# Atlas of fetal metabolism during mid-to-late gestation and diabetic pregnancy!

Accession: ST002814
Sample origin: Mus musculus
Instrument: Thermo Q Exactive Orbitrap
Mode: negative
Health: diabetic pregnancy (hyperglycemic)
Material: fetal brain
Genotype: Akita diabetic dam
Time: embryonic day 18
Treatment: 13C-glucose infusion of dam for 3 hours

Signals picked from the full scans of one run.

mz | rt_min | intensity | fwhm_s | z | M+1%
405.1244 | 6.86 | 5.9e4 | 16 | - | -
130.0132 | 6.86 | 5.5e4 | 38 | - | -
134.0444 | 6.86 | 5.2e4 | 16 | - | -
405.0878 | 6.86 | 4.8e4 | 16 | - | -
321.0005 | 6.86 | 4.8e4 | 16 | - | -
118.0439 | 6.86 | 4.5e4 | 19 | - | -
375.1135 | 6.86 | 4.4e4 | 16 | - | -
228.0631 | 6.86 | 4.2e4 | 16 | - | -
97.0028 | 6.86 | 3.6e4 | 13 | - | -
313.0033 | 6.86 | 3.6e4 | 28 | - | -
115.0022 | 6.91 | 2.5e5 | 35 | - | -
435.1339 | 6.91 | 2.2e5 | 16 | - | -
433.1119 | 6.91 | 1.9e5 | 16 | - | -
431.1030 | 6.91 | 1.5e5 | 16 | - | -
195.0189 | 6.91 | 1.5e5 | 16 | - | -
443.1200 | 6.91 | 1.2e5 | 16 | - | -
182.9348 | 6.91 | 1.1e5 | 41 | - | -
449.1137 | 6.91 | 1.0e5 | 16 | - | -
227.0880 | 6.91 | 7.9e4 | 32 | - | -
264.1082 | 6.91 | 7.6e4 | 19 | 1 | 31
357.0665 | 6.91 | 6.6e4 | 44 | - | -
118.0532 | 6.91 | 5.7e4 | 19 | - | -
366.1200 | 6.91 | 5.1e4 | 13 | - | -
413.1095 | 6.91 | 4.6e4 | 13 | - | -
343.0501 | 6.91 | 4.6e4 | 16 | - | -
284.0474 | 6.91 | 3.3e4 | 19 | - | -
96.9834 | 6.91 | 2.4e4 | 168 | - | -
306.0856 | 6.96 | 2.4e5 | 15 | - | -
314.0179 | 6.96 | 1.8e5 | 21 | - | -
149.0441 | 6.96 | 1.5e5 | 25 | - | -
195.0789 | 6.96 | 1.2e5 | 22 | - | -
334.0805 | 6.96 | 1.2e5 | 18 | - | -
383.0993 | 6.96 | 7.2e4 | 16 | - | -
646.0466 | 6.96 | 6.9e4 | 12 | - | -
771.0611 | 6.96 | 6.7e4 | 15 | - | -
320.0647 | 7.02 | 1.4e5 | 18 | - | -
231.0978 | 7.02 | 1.0e5 | 27 | - | -
133.0507 | 7.02 | 1.0e5 | 215 | - | -
182.9548 | 7.02 | 9.9e4 | 178 | - | -
168.0418 | 7.02 | 9.6e4 | 27 | - | -
369.0665 | 7.02 | 6.7e4 | 19 | - | -
282.0646 | 7.02 | 5.6e4 | 15 | - | -
145.0492 | 7.02 | 5.2e4 | 47 | - | -
194.9754 | 7.02 | 4.7e4 | 15 | - | -
95.0040 | 7.02 | 3.7e4 | 127 | - | -
999.1078 | 7.07 | 1.7e5 | 12 | - | -
183.0282 | 7.07 | 1.3e5 | 103 | - | -
254.0333 | 7.07 | 8.9e4 | 36 | - | -
249.0106 | 7.12 | 1.8e5 | 18 | - | -
310.0902 | 7.12 | 1.7e5 | 15 | - | -
756.1529 | 7.12 | 1.4e5 | 15 | - | -
90.0438 | 7.12 | 1.2e5 | 27 | - | -
299.1005 | 7.12 | 1.1e5 | 21 | - | -
249.0758 | 7.12 | 1.0e5 | 12 | - | -
96.9760 | 7.12 | 1.0e5 | 339 | - | -
197.9744 | 7.12 | 6.2e4 | 15 | - | -
333.0599 | 7.12 | 5.7e4 | 18 | - | -
318.2452 | 7.12 | 4.4e4 | 12 | - | -
93.9700 | 7.12 | 4.2e4 | 12 | - | -
315.0494 | 7.17 | 2.4e5 | 27 | - | -
880.1476 | 7.17 | 2.2e5 | 18 | - | -
167.9959 | 7.17 | 1.9e5 | 21 | - | -
334.0441 | 7.17 | 1.6e5 | 24 | - | -
125.9869 | 7.17 | 1.4e5 | 24 | - | -
106.9793 | 7.17 | 1.3e5 | 21 | - | -
128.0061 | 7.17 | 1.2e5 | 24 | - | -
103.9975 | 7.17 | 1.2e5 | 192 | - | -
226.0475 | 7.17 | 1.2e5 | 24 | - | -
207.9887 | 7.17 | 1.1e5 | 27 | - | -
253.0127 | 7.17 | 1.1e5 | 15 | - | -
81.9514 | 7.17 | 9.7e4 | 24 | - | -
294.0280 | 7.17 | 9.3e4 | 24 | - | -
286.9772 | 7.17 | 7.7e4 | 15 | - | -
78.9565 | 7.17 | 6.3e4 | 30 | - | -
460.1084 | 7.17 | 4.9e4 | 21 | - | -
423.0941 | 7.21 | 2.0e5 | 12 | - | -
76.9686 | 7.21 | 1.7e5 | 747 | - | -
125.9636 | 7.21 | 1.5e5 | 24 | - | -
88.0475 | 7.21 | 1.3e5 | 15 | - | -
278.9977 | 7.21 | 1.3e5 | 35 | - | -
149.9852 | 7.21 | 1.3e5 | 18 | - | -
757.1295 | 7.21 | 9.9e4 | 12 | - | -
721.0987 | 7.21 | 9.8e4 | 15 | - | -
362.0765 | 7.21 | 9.6e4 | 24 | - | -
93.9711 | 7.21 | 9.4e4 | 15 | - | -
272.9993 | 7.21 | 8.7e4 | 33 | - | -
242.0790 | 7.21 | 7.7e4 | 18 | - | -
185.0749 | 7.21 | 5.7e4 | 33 | - | -
112.9864 | 7.26 | 2.1e5 | 49 | - | -
596.0832 | 7.26 | 2.1e5 | 18 | - | -
761.1876 | 7.26 | 1.8e5 | 18 | - | -
886.2025 | 7.26 | 1.5e5 | 12 | - | -
369.0933 | 7.26 | 1.2e5 | 21 | - | -
912.1274 | 7.26 | 7.3e4 | 18 | - | -
88.0332 | 7.26 | 4.6e4 | 15 | - | -
299.0311 | 7.31 | 2.5e5 | 21 | - | -
277.0579 | 7.31 | 2.4e5 | 21 | - | -
130.0446 | 7.31 | 2.3e5 | 18 | - | -
108.0108 | 7.31 | 2.3e5 | 12 | - | -
130.0555 | 7.31 | 2.2e5 | 15 | - | -
556.1216 | 7.31 | 2.1e5 | 12 | - | -
130.0776 | 7.31 | 2.1e5 | 24 | - | -
432.1266 | 7.31 | 1.8e5 | 15 | - | -
182.8964 | 7.31 | 1.6e5 | 33 | - | -
402.1634 | 7.31 | 1.5e5 | 15 | - | -
550.0671 | 7.31 | 1.4e5 | 12 | - | -
366.0667 | 7.31 | 1.3e5 | 24 | - | -
350.8817 | 7.31 | 1.1e5 | 21 | - | -
382.0616 | 7.31 | 1.1e5 | 36 | - | -
236.0038 | 7.31 | 1.1e5 | 21 | - | -
727.1525 | 7.31 | 1.0e5 | 12 | - | -
83.0124 | 7.31 | 1.0e5 | 44 | - | -
124.0312 | 7.31 | 1.0e5 | 21 | - | -
131.0335 | 7.31 | 9.1e4 | 54 | - | -
345.8843 | 7.31 | 8.9e4 | 21 | 3 | 85
767.2428 | 7.31 | 8.6e4 | 12 | - | -
89.0360 | 7.31 | 8.4e4 | 21 | - | -
126.0175 | 7.31 | 7.6e4 | 15 | - | -
413.1553 | 7.31 | 7.4e4 | 30 | - | -
143.0336 | 7.31 | 7.4e4 | 69 | - | -
341.0714 | 7.31 | 7.1e4 | 21 | - | -
145.0410 | 7.36 | 2.4e5 | 27 | - | -
71.0124 | 7.36 | 2.1e5 | 50 | - | -
145.0540 | 7.36 | 2.1e5 | 12 | - | -
562.1763 | 7.36 | 2.1e5 | 12 | - | -
152.0428 | 7.36 | 2.0e5 | 24 | - | -
238.0195 | 7.36 | 2.0e5 | 30 | - | -
477.1238 | 7.36 | 1.7e5 | 15 | - | -
392.2001 | 7.36 | 1.7e5 | 12 | - | -
304.0780 | 7.36 | 1.6e5 | 18 | - | -
121.0393 | 7.36 | 1.4e5 | 33 | - | -
337.0884 | 7.36 | 1.3e5 | 27 | - | -
292.0578 | 7.36 | 1.2e5 | 18 | - | -
341.1490 | 7.36 | 1.1e5 | 18 | - | -
322.0884 | 7.36 | 1.0e5 | 15 | - | -
322.0205 | 7.36 | 9.8e4 | 21 | - | -
201.0199 | 7.36 | 9.5e4 | 27 | - | -
808.1683 | 7.36 | 9.2e4 | 12 | - | -
283.1129 | 7.36 | 9.2e4 | 15 | - | -
145.0842 | 7.36 | 8.6e4 | 21 | - | -
319.0774 | 7.36 | 8.5e4 | 21 | - | -
311.0612 | 7.36 | 8.2e4 | 24 | - | -
350.9875 | 7.36 | 7.0e4 | 24 | - | -
88.0276 | 7.36 | 6.2e4 | 18 | - | -
88.0502 | 7.36 | 5.7e4 | 18 | - | -
85.9990 | 7.36 | 5.5e4 | 24 | - | -
130.0766 | 7.41 | 2.5e5 | 24 | - | -
276.1305 | 7.41 | 2.4e5 | 18 | - | -
88.0420 | 7.41 | 1.7e5 | 12 | - | -
349.0649 | 7.41 | 1.3e5 | 18 | - | -
88.0291 | 7.41 | 1.1e5 | 30 | - | -
321.1044 | 7.41 | 9.8e4 | 30 | - | -
73.5677 | 7.41 | 9.7e4 | 18 | - | -
125.0341 | 7.41 | 9.4e4 | 21 | - | -
376.1002 | 7.41 | 9.1e4 | 21 | - | -
125.0165 | 7.41 | 8.6e4 | 21 | - | -
316.1450 | 7.41 | 8.0e4 | 12 | - | -
130.0132 | 7.41 | 8.0e4 | 18 | - | -
346.1253 | 7.41 | 6.8e4 | 21 | - | -
193.0235 | 7.41 | 5.2e4 | 24 | - | -
113.0228 | 7.46 | 2.4e5 | 30 | - | -
145.0549 | 7.46 | 2.2e5 | 24 | - | -
145.0669 | 7.46 | 2.0e5 | 12 | - | -
146.0577 | 7.46 | 2.0e5 | 27 | - | -
365.1346 | 7.46 | 1.5e5 | 24 | - | -
351.1283 | 7.46 | 9.3e4 | 18 | - | -
228.0802 | 7.46 | 7.0e4 | 15 | - | -
278.0331 | 7.46 | 7.0e4 | 39 | - | -
302.0990 | 7.46 | 6.1e4 | 47 | - | -
145.1081 | 7.51 | 1.9e5 | 30 | - | -
145.0661 | 7.51 | 1.7e5 | 21 | - | -
167.0423 | 7.51 | 1.3e5 | 21 | - | -
88.0177 | 7.51 | 1.2e5 | 12 | - | -
188.1025 | 7.51 | 1.1e5 | 21 | - | -
182.9890 | 7.51 | 1.1e5 | 94 | - | -
130.0859 | 7.51 | 5.8e4 | 131 | - | -
382.5495 | 7.56 | 2.5e5 | 18 | - | -
218.0660 | 7.56 | 2.1e5 | 21 | - | -
175.0089 | 7.56 | 1.9e5 | 33 | - | -
471.1035 | 7.56 | 1.8e5 | 18 | - | -
175.0411 | 7.56 | 1.8e5 | 24 | - | -
145.0154 | 7.56 | 1.8e5 | 15 | - | -
153.0349 | 7.56 | 1.7e5 | 12 | - | -
378.0712 | 7.56 | 1.4e5 | 27 | - | -
145.0493 | 7.56 | 9.4e4 | 27 | - | -
220.0725 | 7.56 | 7.8e4 | 21 | - | -
221.0761 | 7.56 | 6.1e4 | 21 | - | -
196.0275 | 7.56 | 6.1e4 | 18 | - | -
324.0931 | 7.56 | 3.6e4 | 12 | - | -
95.0035 | 7.56 | 3.3e4 | 86 | - | -
482.1071 | 7.61 | 2.3e5 | 18 | 1 | 28
150.0575 | 7.61 | 2.1e5 | 15 | - | -
766.1058 | 7.61 | 1.5e5 | 18 | - | -
253.0013 | 7.61 | 1.4e5 | 38 | - | -
401.0558 | 7.61 | 1.3e5 | 38 | - | -
305.9373 | 7.61 | 1.3e5 | 12 | - | -
254.6972 | 7.61 | 1.0e5 | 18 | - | -
197.0546 | 7.61 | 5.3e4 | 33 | - | -
468.1108 | 7.61 | 5.1e4 | 15 | - | -
653.1377 | 7.61 | 4.9e4 | 15 | - | -
437.0185 | 7.61 | 4.8e4 | 12 | - | -
556.1038 | 7.61 | 4.7e4 | 15 | - | -
394.0980 | 7.61 | 4.5e4 | 15 | - | -
355.0781 | 7.61 | 3.8e4 | 12 | - | -
462.0911 | 7.66 | 2.3e5 | 18 | 1 | 32
306.0574 | 7.66 | 1.7e5 | 21 | - | -
306.2191 | 7.66 | 1.6e5 | 24 | - | -
593.1422 | 7.66 | 1.5e5 | 15 | - | -
613.1589 | 7.66 | 1.4e5 | 18 | 1 | 61
411.0738 | 7.66 | 1.4e5 | 24 | - | -
328.0574 | 7.66 | 1.4e5 | 21 | - | -
393.0473 | 7.66 | 1.3e5 | 24 | - | -
481.0989 | 7.66 | 8.6e4 | 15 | - | -
176.0204 | 7.66 | 8.2e4 | 15 | - | -
219.0693 | 7.66 | 6.5e4 | 18 | - | -
129.5393 | 7.66 | 6.3e4 | 30 | - | -
293.0419 | 7.66 | 5.6e4 | 18 | - | -
135.5394 | 7.66 | 5.6e4 | 18 | - | -
306.0522 | 7.66 | 5.3e4 | 15 | - | -
299.0237 | 7.66 | 4.7e4 | 15 | - | -
143.0446 | 7.66 | 3.2e4 | 15 | - | -
324.0837 | 7.71 | 2.0e5 | 15 | 1 | 26
323.0803 | 7.71 | 2.0e5 | 18 | - | -
264.1084 | 7.71 | 1.8e5 | 21 | - | -
353.0718 | 7.71 | 1.6e5 | 21 | - | -
263.0086 | 7.71 | 1.5e5 | 21 | - | -
148.0314 | 7.71 | 1.5e5 | 20 | - | -
444.1708 | 7.71 | 1.4e5 | 20 | - | -
272.0883 | 7.71 | 1.4e5 | 27 | - | -
328.1272 | 7.71 | 1.1e5 | 21 | - | -
225.0985 | 7.71 | 1.1e5 | 23 | - | -
214.1321 | 7.71 | 7.4e4 | 24 | - | -
153.5314 | 7.71 | 7.4e4 | 18 | - | -
76.5190 | 7.71 | 5.4e4 | 21 | - | -
286.0057 | 7.71 | 4.3e4 | 23 | - | -
87.0073 | 7.76 | 2.4e5 | 33 | - | -
521.1306 | 7.76 | 2.4e5 | 18 | 1 | 40
146.0376 | 7.76 | 2.3e5 | 18 | - | -
281.0443 | 7.76 | 2.2e5 | 18 | - | -
340.0783 | 7.76 | 1.9e5 | 18 | - | -
307.1139 | 7.76 | 1.7e5 | 27 | - | -
339.0624 | 7.76 | 1.7e5 | 20 | - | -
148.0448 | 7.76 | 1.0e5 | 15 | - | -
99.0437 | 7.76 | 9.4e4 | 23 | - | -
214.0125 | 7.76 | 8.0e4 | 24 | - | -
294.0752 | 7.76 | 7.8e4 | 27 | - | -
236.0298 | 7.76 | 4.6e4 | 18 | - | -
313.1275 | 7.81 | 2.2e5 | 24 | - | -
95.9603 | 7.81 | 1.9e5 | 12 | - | -
165.0575 | 7.81 | 1.5e5 | 21 | - | -
320.0612 | 7.81 | 1.1e5 | 21 | - | -
271.0599 | 7.81 | 1.0e5 | 21 | - | -
305.9301 | 7.81 | 9.7e4 | 24 | - | -
306.2141 | 7.81 | 8.7e4 | 21 | - | -
204.0505 | 7.81 | 7.9e4 | 18 | - | -
429.1031 | 7.81 | 7.4e4 | 15 | - | -
294.1015 | 7.81 | 5.6e4 | 12 | - | -
454.1256 | 7.81 | 5.2e4 | 18 | - | -
160.9896 | 7.81 | 4.7e4 | 12 | - | -
322.0681 | 7.81 | 4.6e4 | 15 | - | -
140.0104 | 7.81 | 4.4e4 | 18 | - | -
286.1111 | 7.81 | 4.2e4 | 20 | - | -
157.0491 | 7.81 | 3.9e4 | 86 | - | -
173.0553 | 7.81 | 3.9e4 | 15 | - | -
93.0331 | 7.81 | 3.5e4 | 89 | - | -
94.9896 | 7.81 | 3.2e4 | 137 | - | -
152.0341 | 7.81 | 2.5e4 | 77 | - | -
228.0632 | 7.86 | 2.0e5 | 24 | - | -
244.1571 | 7.86 | 1.7e5 | 21 | - | -
96.9929 | 7.86 | 1.6e5 | 15 | - | -
361.1007 | 7.86 | 1.5e5 | 18 | 1 | 39
244.0453 | 7.86 | 1.5e5 | 18 | - | -
154.0259 | 7.86 | 1.4e5 | 24 | - | -
96.9570 | 7.86 | 1.3e5 | 18 | - | -
133.0507 | 7.86 | 1.1e5 | 69 | - | -
244.0974 | 7.86 | 1.1e5 | 24 | - | -
214.1288 | 7.86 | 9.9e4 | 12 | - | -
293.0985 | 7.86 | 9.7e4 | 15 | - | -
170.0330 | 7.86 | 8.9e4 | 24 | - | -
659.2296 | 7.86 | 8.0e4 | 15 | - | -
180.9509 | 7.86 | 7.6e4 | 33 | - | -
84.0440 | 7.86 | 6.7e4 | 15 | - | -
544.1659 | 7.86 | 6.7e4 | 18 | - | -
287.1006 | 7.86 | 6.4e4 | 15 | - | -
477.1665 | 7.86 | 6.1e4 | 12 | - | -
144.9741 | 7.86 | 5.9e4 | 74 | - | -
476.1635 | 7.86 | 5.9e4 | 15 | - | -
423.0289 | 7.86 | 5.8e4 | 24 | - | -
244.1094 | 7.86 | 5.5e4 | 15 | - | -
637.1908 | 7.86 | 4.4e4 | 12 | - | -
238.1078 | 7.86 | 3.9e4 | 67 | - | -
317.0868 | 7.86 | 3.6e4 | 21 | - | -
72.0076 | 7.86 | 3.6e4 | 21 | - | -
512.1754 | 7.86 | 3.6e4 | 18 | - | -
146.0929 | 7.90 | 2.4e5 | 21 | - | -
365.1235 | 7.90 | 2.3e5 | 18 | - | -
146.0502 | 7.90 | 2.3e5 | 27 | - | -
148.0031 | 7.90 | 2.0e5 | 21 | - | -
147.0002 | 7.90 | 1.9e5 | 21 | - | -
105.0646 | 7.90 | 1.5e5 | 18 | - | -
213.9650 | 7.90 | 1.1e5 | 24 | - | -
226.0476 | 7.90 | 1.1e5 | 21 | - | -
146.0328 | 7.90 | 1.1e5 | 21 | - | -
247.0927 | 7.90 | 9.6e4 | 21 | - | -
146.0533 | 7.90 | 9.3e4 | 15 | - | -
148.1004 | 7.90 | 8.9e4 | 21 | - | -
148.0570 | 7.90 | 8.7e4 | 15 | - | -
245.0556 | 7.90 | 8.4e4 | 18 | - | -
548.1886 | 7.90 | 7.5e4 | 12 | - | -
169.0298 | 7.90 | 6.9e4 | 30 | - | -
148.0594 | 7.90 | 6.1e4 | 18 | - | -
250.0925 | 7.90 | 5.8e4 | 24 | - | -
661.2356 | 7.90 | 5.6e4 | 12 | - | -
478.1699 | 7.90 | 5.5e4 | 15 | - | -
149.0059 | 7.90 | 4.3e4 | 12 | - | -
167.0337 | 7.90 | 4.1e4 | 15 | - | -
357.1327 | 7.90 | 4.0e4 | 12 | - | -
266.0405 | 7.90 | 3.9e4 | 27 | - | -
148.0390 | 7.90 | 3.5e4 | 12 | - | -
349.1193 | 7.90 | 3.1e4 | 30 | - | -
168.0267 | 7.95 | 2.2e5 | 27 | - | -
146.0513 | 7.95 | 2.1e5 | 15 | - | -
96.9580 | 7.95 | 1.8e5 | 15 | - | -
244.0159 | 7.95 | 1.8e5 | 24 | - | -
147.0419 | 7.95 | 1.7e5 | 18 | - | -
146.0671 | 7.95 | 1.5e5 | 21 | - | -
182.8968 | 7.95 | 1.4e5 | 86 | - | -
98.9724 | 7.95 | 1.3e5 | 21 | - | -
182.9372 | 7.95 | 1.2e5 | 85 | - | -
294.0503 | 7.95 | 1.0e5 | 15 | - | -
242.0788 | 7.95 | 6.5e4 | 18 | - | -
316.0831 | 7.95 | 3.6e4 | 15 | - | -
182.0848 | 7.95 | 3.4e4 | 12 | - | -
324.0564 | 7.95 | 3.3e4 | 25 | - | -
174.0519 | 8.00 | 2.2e5 | 22 | - | -
343.0899 | 8.00 | 1.2e5 | 21 | - | -
357.1535 | 8.00 | 9.5e4 | 18 | - | -
382.0992 | 8.00 | 8.7e4 | 15 | - | -
308.0618 | 8.00 | 6.3e4 | 21 | - | -
184.8930 | 8.00 | 4.9e4 | 92 | - | -
299.0547 | 8.00 | 4.8e4 | 21 | - | -
572.1599 | 8.00 | 4.5e4 | 15 | - | -
238.1268 | 8.00 | 4.2e4 | 68 | - | -
217.0819 | 8.00 | 3.5e4 | 18 | - | -
130.0102 | 8.00 | 3.4e4 | 18 | - | -
468.1275 | 8.00 | 3.1e4 | 25 | - | -
157.0858 | 8.00 | 2.8e4 | 56 | - | -
281.2671 | 8.00 | 2.5e4 | 50 | - | -
91.0386 | 8.00 | 2.4e4 | 56 | - | -
315.0951 | 8.06 | 2.5e5 | 22 | 1 | 25
334.1246 | 8.06 | 2.3e5 | 18 | 1 | 15
132.0108 | 8.06 | 1.3e5 | 15 | - | -
71.0123 | 8.06 | 1.3e5 | 19 | - | -
182.9347 | 8.06 | 1.1e5 | 48 | - | -
132.0703 | 8.06 | 1.0e5 | 25 | - | -
244.1620 | 8.06 | 8.4e4 | 36 | - | -
267.0715 | 8.06 | 6.8e4 | 21 | - | -
389.0952 | 8.06 | 5.1e4 | 18 | - | -
184.9326 | 8.06 | 4.2e4 | 61 | - | -
133.0738 | 8.06 | 2.4e4 | 16 | - | -
166.0282 | 8.11 | 2.5e5 | 18 | - | -
174.0553 | 8.11 | 2.4e5 | 24 | - | -
178.0531 | 8.11 | 1.8e5 | 24 | - | -
132.0123 | 8.11 | 1.5e5 | 22 | - | -
532.1533 | 8.11 | 1.1e5 | 12 | - | -
133.0259 | 8.11 | 5.1e4 | 18 | - | -
301.0645 | 8.11 | 4.6e4 | 12 | - | -
343.0749 | 8.11 | 3.9e4 | 12 | - | -
664.1892 | 8.11 | 3.6e4 | 12 | - | -
132.0189 | 8.11 | 3.0e4 | 12 | - | -
132.0072 | 8.11 | 2.7e4 | 18 | - | -
132.0379 | 8.11 | 2.7e4 | 16 | - | -
130.0328 | 8.11 | 2.6e4 | 18 | - | -
130.0656 | 8.11 | 2.6e4 | 22 | - | -
133.9944 | 8.11 | 2.5e4 | 16 | - | -
196.0213 | 8.16 | 1.7e5 | 25 | - | -
371.0698 | 8.16 | 1.6e5 | 12 | - | -
329.0593 | 8.16 | 1.4e5 | 16 | - | -
175.1026 | 8.16 | 8.1e4 | 28 | - | -
397.1285 | 8.16 | 8.0e4 | 25 | - | -
116.0451 | 8.16 | 6.6e4 | 19 | - | -
236.0766 | 8.16 | 5.9e4 | 19 | - | -
283.0974 | 8.16 | 5.6e4 | 22 | - | -
304.0776 | 8.16 | 5.6e4 | 19 | - | -
142.0495 | 8.16 | 4.5e4 | 65 | - | -
385.1276 | 8.16 | 3.8e4 | 12 | - | -
135.0435 | 8.16 | 2.5e4 | 47 | - | -
70.0284 | 8.16 | 2.3e4 | 15 | - | -
105.9345 | 8.16 | 2.2e4 | 47 | - | -
326.1095 | 8.16 | 2.0e4 | 12 | - | -
86.0233 | 8.16 | 1.9e4 | 40 | - | -
182.9909 | 8.21 | 1.1e5 | 52 | - | -
154.0109 | 8.21 | 9.9e4 | 25 | - | -
662.1468 | 8.21 | 9.3e4 | 12 | - | -
620.1358 | 8.21 | 9.0e4 | 12 | - | -
162.0394 | 8.21 | 6.1e4 | 28 | - | -
529.1188 | 8.21 | 5.6e4 | 12 | - | -
287.0492 | 8.21 | 5.6e4 | 12 | - | -
268.0852 | 8.21 | 3.0e4 | 16 | - | -
128.0705 | 8.21 | 1.8e4 | 19 | - | -
